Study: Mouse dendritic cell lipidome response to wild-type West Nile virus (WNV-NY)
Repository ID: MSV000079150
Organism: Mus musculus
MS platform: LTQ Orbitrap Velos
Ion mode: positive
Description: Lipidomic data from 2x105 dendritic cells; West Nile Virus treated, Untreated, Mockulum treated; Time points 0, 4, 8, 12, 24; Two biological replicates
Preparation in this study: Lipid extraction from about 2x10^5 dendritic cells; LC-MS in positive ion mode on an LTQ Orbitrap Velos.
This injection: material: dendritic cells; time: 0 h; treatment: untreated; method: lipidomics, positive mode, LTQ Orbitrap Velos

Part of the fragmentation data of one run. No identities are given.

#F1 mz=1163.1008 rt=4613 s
x = [311.269,339.342,353.368,395.408,409.415,423.336,451.495,465.480,493.561,507.552,693.791,721.644,735.734,749.650,763.813,777.826,791.748,805.694,819.787,833.709,847.884,861.826,875.787,889.915,903.899,917.798,931.991,1145.226]
abundance = [42,61,34,60,36,94,113,46,39,61,28,82,29,149,34,153,73,132,67,93,143,1000,125,659,106,111,44,29]

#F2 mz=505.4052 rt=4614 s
x = [128.090,141.096,165.076,171.216,209.219,307.206,332.219,333.243,347.273,349.398,377.885,391.439,407.391,417.354,419.685,421.475,444.170,445.333,446.264,447.544,451.864,463.430,469.498,477.088,478.304,488.355,489.285,496.792]
abundance = [20,28,23,43,36,26,22,30,25,38,29,21,23,30,26,24,24,162,29,27,40,31,81,63,221,1000,62,55]

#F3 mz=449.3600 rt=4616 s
x = [123.101,141.081,142.077,149.035,150.063,151.029,183.109,288.991,290.134,291.145,304.138,307.211,308.317,309.228,351.314,361.406,377.458,388.356,389.307,393.205,395.447,407.125,413.402,421.163,430.840,431.506,432.404,433.256]
abundance = [41,623,525,57,55,37,58,451,1000,775,55,88,337,335,67,50,64,46,123,136,50,48,43,89,58,699,120,44]

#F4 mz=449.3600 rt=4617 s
x = [85.107,124.860,137.137,141.076,142.158,143.123,149.043,149.995,151.035,235.138,279.207,289.137,290.197,291.165,307.260,308.209,309.184,359.305,389.272,390.222,393.127,395.409,403.384,405.277,413.412,431.318,432.281,433.225]
abundance = [250,40,32,554,525,165,66,31,36,28,28,255,799,1000,97,308,304,28,203,35,185,72,31,44,37,650,147,41]

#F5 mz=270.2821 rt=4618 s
x = [84.121,96.017,123.104,137.170,138.988,142.139,150.937,152.971,158.082,166.113,168.200,191.203,192.198,196.136,209.033,210.139,215.180,227.156,228.285,229.290,234.206,236.088,238.121,242.204,243.138,246.930,252.123,253.147]
abundance = [19,15,24,18,16,15,15,21,1000,23,36,22,42,18,18,161,29,40,23,52,64,32,35,23,27,23,418,222]

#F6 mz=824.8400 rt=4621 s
x = [353.416,354.345,355.434,381.397,382.458,383.410,396.434,410.394,411.417,424.442,437.501,438.488,439.403,451.539,452.467,453.456,466.553,479.490,480.469,481.501,495.517,507.495,508.548,523.640,536.653,537.659,551.504,807.849]
abundance = [425,634,330,367,646,328,229,601,219,483,252,660,274,319,763,370,396,451,940,1000,331,311,847,260,261,419,861,249]

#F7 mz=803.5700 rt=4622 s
x = [176.122,203.176,205.163,219.120,220.168,221.060,353.353,417.475,449.190,493.533,504.552,505.446,506.369,562.371,588.737,618.677,667.501,687.708,709.278,729.485,730.567,731.859,744.826,747.145,768.330,784.951,785.783,786.588]
abundance = [22,55,26,1000,811,290,28,31,45,19,20,23,26,59,26,28,20,28,46,86,125,37,44,19,37,144,367,552]

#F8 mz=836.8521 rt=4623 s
x = [311.349,339.331,353.357,367.368,381.417,395.416,423.442,424.056,451.472,452.402,479.545,480.759,493.563,507.556,521.603,535.654,536.821,537.666,549.665,551.565,563.582,565.617,577.622,591.558,747.119,802.105,819.023,819.924]
abundance = [64,98,56,283,68,341,697,32,1000,13,708,17,132,500,97,177,13,31,57,34,140,68,20,20,15,13,49,50]

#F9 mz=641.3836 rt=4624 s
x = [95.087,97.102,109.101,114.096,123.115,191.101,195.037,235.080,296.997,336.076,513.765,572.862]
abundance = [1000,435,548,391,541,413,697,395,382,544,449,501]

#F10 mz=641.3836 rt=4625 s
x = [195.004,219.161,225.167,340.006,361.771,366.320,412.780,421.516,431.186,447.256,459.516,511.177,536.606,537.626,553.479,557.711,559.622,569.630,584.325,585.533,595.720,606.151,606.777,607.817,622.192,623.010,623.645,624.427]
abundance = [1000,194,83,70,69,67,72,72,72,68,150,129,186,75,85,101,112,70,122,157,77,127,78,136,151,140,840,602]

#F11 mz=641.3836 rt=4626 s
x = [195.051,267.283,319.194,339.963,374.242,433.364,434.325,435.164,447.325,486.563,514.364,517.520,521.539,529.444,539.450,541.344,564.776,581.751,584.262,585.347,605.548,606.650,607.878,613.875,622.675,623.646,624.467,633.067]
abundance = [510,123,73,111,56,59,66,67,92,73,48,47,54,131,73,84,77,48,259,1000,75,68,57,69,105,589,686,110]

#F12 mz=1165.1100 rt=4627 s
x = [396.394,424.483,452.422,453.532,480.508,508.535,536.601,694.630,695.823,722.639,723.742,736.729,750.644,751.798,778.789,779.788,793.784,821.999,835.868,849.915,862.958,863.811,890.883,891.824,905.936,918.926,919.899,1146.187]
abundance = [74,106,116,121,97,78,138,88,99,131,98,120,154,280,215,233,102,94,181,145,593,1000,592,741,96,156,118,81]
